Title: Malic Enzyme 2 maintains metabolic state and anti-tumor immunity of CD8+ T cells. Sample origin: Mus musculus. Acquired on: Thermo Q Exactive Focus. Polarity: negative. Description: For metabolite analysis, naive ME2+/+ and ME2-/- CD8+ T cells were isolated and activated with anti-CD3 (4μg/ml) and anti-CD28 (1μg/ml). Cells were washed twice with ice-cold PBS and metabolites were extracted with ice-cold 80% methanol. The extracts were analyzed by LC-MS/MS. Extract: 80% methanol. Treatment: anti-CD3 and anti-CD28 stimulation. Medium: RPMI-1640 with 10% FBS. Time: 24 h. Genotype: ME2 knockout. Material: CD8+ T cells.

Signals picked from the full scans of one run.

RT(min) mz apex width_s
5.48 392.319 1.3e5 7
5.49 106.041 9.0e5 7
5.49 300.985 1.9e5 169
5.49 391.653 1.5e5 71
5.52 850.260 1.8e5 26
5.52 698.316 1.3e5 59
5.54 608.327 1.3e5 33
5.55 819.009 1.4e5 36
5.57 841.337 2.3e5 18
5.57 555.323 1.6e5 33
5.60 534.993 1.4e5 8
5.60 786.654 1.3e5 7
5.60 661.996 1.3e5 6
5.63 839.658 1.6e5 36
5.64 786.005 2.0e5 97
5.64 838.340 1.7e5 54
5.64 890.260 1.4e5 15
5.64 982.012 1.3e5 33
5.66 864.010 2.0e5 57
5.69 836.259 1.8e5 52
5.69 751.000 1.6e5 15
5.69 880.257 1.5e5 55
5.70 696.336 1.7e5 13
5.70 661.330 1.6e5 22
5.70 501.975 1.3e5 57
5.72 835.512 3.1e5 20
5.72 545.491 1.6e5 90
5.72 821.005 1.5e5 42
5.72 643.662 1.4e5 39
5.74 483.321 1.6e5 13
5.75 836.345 1.7e5 18
5.78 106.041 2.0e6 6
5.78 83.025 9.5e5 4
5.78 784.505 1.7e5 46
5.78 498.659 1.4e5 27
5.78 982.678 1.3e5 36
5.80 906.259 1.8e5 6
5.80 493.967 1.7e5 193
5.84 704.501 1.4e5 20
5.86 641.665 3.0e5 20
5.86 979.350 1.9e5 13
5.86 927.678 1.5e5 48
5.86 835.761 1.3e5 18
5.87 697.651 1.4e5 26
5.87 879.004 1.4e5 63
5.89 893.508 2.6e5 20
5.89 729.006 1.5e5 7
5.89 874.764 1.3e5 8
5.89 534.327 1.3e5 7
5.90 106.041 6.6e5 4
5.90 698.663 3.1e5 7
5.90 819.009 1.4e5 27
5.90 502.320 1.3e5 27
5.92 902.765 1.9e5 6
5.92 597.976 1.7e5 30
5.95 217.043 3.0e5 20
5.96 865.508 1.9e5 51
5.96 699.328 1.3e5 14
5.96 918.511 1.3e5 13
5.98 499.990 1.5e5 8
5.99 657.336 1.6e5 79
5.99 838.340 1.3e5 15
6.01 782.009 1.8e5 29
6.01 751.000 1.3e5 18
6.02 677.001 3.3e5 49
6.02 905.759 1.9e5 17
6.04 769.999 1.7e5 21
6.07 409.321 3.1e5 153
6.07 693.671 1.3e5 34
6.10 866.007 1.5e5 71
6.10 447.985 1.4e5 5
6.12 787.002 3.2e5 142
6.13 908.679 1.5e5 20
6.13 534.327 1.4e5 10
6.16 980.681 2.4e5 37
6.18 852.756 1.6e5 58
6.18 771.254 1.5e5 16
6.19 491.489 4.7e5 185
6.21 642.996 2.2e5 34
6.21 818.343 1.5e5 7
6.24 106.041 7.6e5 5
6.25 746.341 1.5e5 4
6.25 839.658 1.4e5 14
6.27 318.738 3.9e5 32
6.27 875.763 2.1e5 8
6.27 902.765 1.7e5 89
6.27 499.312 1.5e5 45
6.28 890.260 1.5e5 51
6.28 893.252 1.3e5 64
6.30 770.000 1.7e5 25
6.31 804.669 1.9e5 13
6.31 853.255 1.5e5 14
6.31 333.958 1.3e5 12
6.33 380.490 2.1e5 6
6.33 836.259 1.7e5 31
6.33 661.330 1.6e5 65
6.34 786.655 1.4e5 46
6.36 696.319 1.7e5 108
6.36 430.318 1.5e5 53
6.38 534.993 1.4e5 8
6.41 784.007 3.3e5 123
6.42 925.681 1.6e5 73
6.44 728.007 2.2e5 24
6.44 817.678 1.4e5 7
6.45 481.324 4.3e5 19
6.45 863.011 1.9e5 10
6.45 842.242 1.4e5 10
6.45 866.506 1.3e5 37
6.47 479.327 2.2e5 113
6.47 679.663 1.6e5 96
6.47 643.662 1.5e5 10
6.48 874.765 1.6e5 12
6.48 876.511 1.3e5 28
6.50 766.339 1.8e5 15
6.50 704.501 1.5e5 47
6.50 729.006 1.4e5 38
6.50 866.006 1.4e5 8
6.51 818.343 1.7e5 15
6.51 518.311 1.4e5 15
6.53 596.497 2.9e5 220
6.53 410.653 2.6e5 73
6.53 590.659 1.4e5 28
6.54 903.263 2.0e5 14
6.54 839.672 1.4e5 9
6.57 875.341 2.8e5 98
6.59 462.325 2.4e5 48
6.59 879.758 2.1e5 99
6.60 106.041 1.2e6 6
6.62 851.758 2.1e5 25
6.62 819.009 1.8e5 44
6.63 838.253 2.8e5 33
6.63 905.760 1.7e5 28
6.65 892.509 3.7e5 75
6.65 904.262 2.2e5 52
6.65 870.015 1.3e5 7
6.66 849.262 1.9e5 25
6.66 733.999 1.6e5 23
6.68 866.007 2.0e5 13
6.68 928.343 1.4e5 41
6.68 703.003 1.3e5 20
6.70 106.041 2.2e6 5
6.70 83.025 7.9e5 10
6.70 877.261 4.0e5 104
6.70 698.316 1.4e5 18
6.71 568.997 2.5e5 158
6.71 982.677 1.6e5 12
6.71 876.672 1.3e5 23
6.73 696.666 7.3e5 170
6.73 888.016 1.5e5 24
6.73 517.646 1.3e5 25
6.74 766.671 5.8e5 150
6.74 624.663 2.1e5 14
6.74 878.505 1.7e5 48
6.74 863.012 1.6e5 15
6.74 695.653 1.5e5 37
6.74 917.513 1.5e5 12
6.74 546.490 1.4e5 9
6.74 447.985 1.3e5 9
6.76 981.347 1.7e5 66
6.76 841.246 1.4e5 18
6.79 873.344 4.7e5 163
6.79 821.006 2.0e5 27
6.79 746.341 1.3e5 6
6.80 694.669 1.1e6 173
6.80 498.326 8.4e5 177
6.80 834.014 3.2e5 10
6.80 836.757 3.1e5 6
6.80 658.667 2.7e5 78
6.80 839.249 2.6e5 34
6.80 747.672 2.5e5 69
6.80 800.010 2.4e5 17
6.80 888.515 2.1e5 46
6.80 276.480 1.9e5 77
6.80 747.006 1.8e5 50
6.80 927.678 1.6e5 55
6.80 770.000 1.6e5 9
6.80 502.320 1.5e5 34
6.80 166.018 1.4e5 151
6.80 499.990 1.3e5 17
6.82 426.989 5.0e5 151
6.82 588.662 3.7e5 6
6.82 837.677 2.8e5 12
6.82 842.002 2.3e5 21
6.82 836.258 1.8e5 62
6.82 333.477 1.4e5 37
6.83 428.320 4.6e5 160
6.83 893.009 3.0e5 32
6.83 595.499 2.1e5 113
6.83 696.985 1.9e5 66
6.83 893.751 1.4e5 11
6.85 585.999 2.0e5 101
6.85 603.667 1.9e5 73
6.86 168.067 3.4e5 31
6.86 518.656 3.2e5 71
6.86 675.004 2.3e5 80
6.86 625.328 1.9e5 19
6.86 877.509 1.6e5 66
6.86 697.650 1.5e5 13
6.88 553.326 4.6e5 93
6.88 515.328 3.4e5 105
